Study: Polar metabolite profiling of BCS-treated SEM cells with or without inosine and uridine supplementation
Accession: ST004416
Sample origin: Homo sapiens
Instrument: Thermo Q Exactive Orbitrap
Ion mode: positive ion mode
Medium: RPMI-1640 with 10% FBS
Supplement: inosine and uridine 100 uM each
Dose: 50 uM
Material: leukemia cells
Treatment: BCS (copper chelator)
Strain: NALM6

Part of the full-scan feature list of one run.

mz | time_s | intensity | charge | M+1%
111.007 | 498 | 2.0e5 | - | -
125.071 | 498 | 1.9e5 | - | -
134.044 | 498 | 1.8e5 | - | -
310.110 | 498 | 1.7e5 | - | -
329.004 | 498 | 1.1e5 | - | -
232.042 | 499 | 7.9e5 | - | -
293.097 | 499 | 7.1e5 | - | -
329.061 | 499 | 7.0e5 | - | -
486.071 | 499 | 6.4e5 | - | -
394.078 | 499 | 6.0e5 | - | -
146.980 | 499 | 4.9e5 | - | -
255.016 | 499 | 4.9e5 | - | -
215.066 | 499 | 3.9e5 | - | -
365.105 | 499 | 3.5e5 | - | -
146.045 | 499 | 3.4e5 | - | -
314.107 | 499 | 3.4e5 | - | -
206.066 | 499 | 2.7e5 | - | -
373.036 | 499 | 2.4e5 | - | -
319.063 | 499 | 2.2e5 | - | -
293.084 | 499 | 2.1e5 | - | -
861.112 | 499 | 2.0e5 | - | -
260.076 | 499 | 1.8e5 | - | -
87.044 | 501 | 9.5e5 | - | -
257.076 | 501 | 9.4e5 | - | -
294.081 | 501 | 9.2e5 | - | -
382.042 | 501 | 6.6e5 | - | -
239.066 | 501 | 3.5e5 | - | -
324.092 | 501 | 3.0e5 | - | -
72.044 | 501 | 2.8e5 | - | -
492.114 | 501 | 2.6e5 | - | -
364.123 | 501 | 2.2e5 | - | -
248.076 | 501 | 2.2e5 | - | -
188.055 | 501 | 2.1e5 | - | -
172.152 | 501 | 1.9e5 | - | -
323.144 | 501 | 1.6e5 | - | -
393.102 | 502 | 8.3e5 | - | -
74.024 | 502 | 7.2e5 | - | -
147.125 | 502 | 6.8e5 | - | -
134.058 | 502 | 6.2e5 | - | -
106.086 | 502 | 3.7e5 | - | -
276.998 | 502 | 3.4e5 | - | -
289.054 | 502 | 1.9e5 | - | -
758.566 | 502 | 1.8e5 | - | -
303.081 | 502 | 1.7e5 | - | -
478.083 | 502 | 1.6e5 | - | -
342.102 | 503 | 5.9e5 | - | -
375.091 | 503 | 1.9e5 | - | -
347.059 | 503 | 1.8e5 | - | -
101.060 | 503 | 1.6e5 | - | -
170.096 | 503 | 1.5e5 | - | -
82.065 | 503 | 1.5e5 | - | -
375.040 | 504 | 6.6e5 | - | -
213.122 | 504 | 3.5e5 | - | -
185.092 | 504 | 3.2e5 | - | -
416.066 | 504 | 3.0e5 | - | -
157.061 | 504 | 2.9e5 | - | -
145.097 | 504 | 2.5e5 | - | -
227.102 | 504 | 2.1e5 | - | -
126.055 | 504 | 1.8e5 | - | -
438.378 | 504 | 1.5e5 | - | -
184.084 | 505 | 6.8e5 | - | -
176.055 | 505 | 2.3e5 | - | -
244.165 | 505 | 2.2e5 | - | -
70.029 | 505 | 1.7e5 | - | -
148.048 | 506 | 7.2e5 | - | -
98.984 | 506 | 6.1e5 | - | -
551.073 | 506 | 4.7e5 | - | -
507.113 | 506 | 4.5e5 | - | -
148.040 | 506 | 3.7e5 | - | -
384.114 | 506 | 3.1e5 | - | -
178.123 | 506 | 2.9e5 | - | -
102.128 | 506 | 2.7e5 | - | -
71.073 | 506 | 2.3e5 | - | -
124.039 | 506 | 1.6e5 | - | -
184.141 | 507 | 8.7e5 | - | -
148.044 | 507 | 6.0e5 | - | -
130.062 | 507 | 3.0e5 | - | -
85.041 | 507 | 2.1e5 | - | -
120.044 | 507 | 1.7e5 | - | -
155.042 | 509 | 8.2e5 | - | -
87.044 | 509 | 8.1e5 | - | -
219.097 | 509 | 5.2e5 | - | -
368.091 | 509 | 4.6e5 | - | -
75.031 | 509 | 3.8e5 | - | -
273.074 | 509 | 3.3e5 | - | -
222.029 | 509 | 2.9e5 | - | -
331.069 | 510 | 5.4e5 | - | -
130.059 | 510 | 4.9e5 | - | -
80.049 | 510 | 4.7e5 | - | -
153.071 | 510 | 4.3e5 | - | -
86.096 | 510 | 4.2e5 | - | -
278.124 | 510 | 2.4e5 | - | -
187.126 | 510 | 2.1e5 | - | -
130.067 | 510 | 1.9e5 | - | -
227.114 | 511 | 5.8e5 | - | -
172.060 | 511 | 4.7e5 | - | -
89.055 | 511 | 4.2e5 | - | -
107.065 | 511 | 3.5e5 | - | -
355.067 | 511 | 2.2e5 | - | -
80.973 | 511 | 1.9e5 | - | -
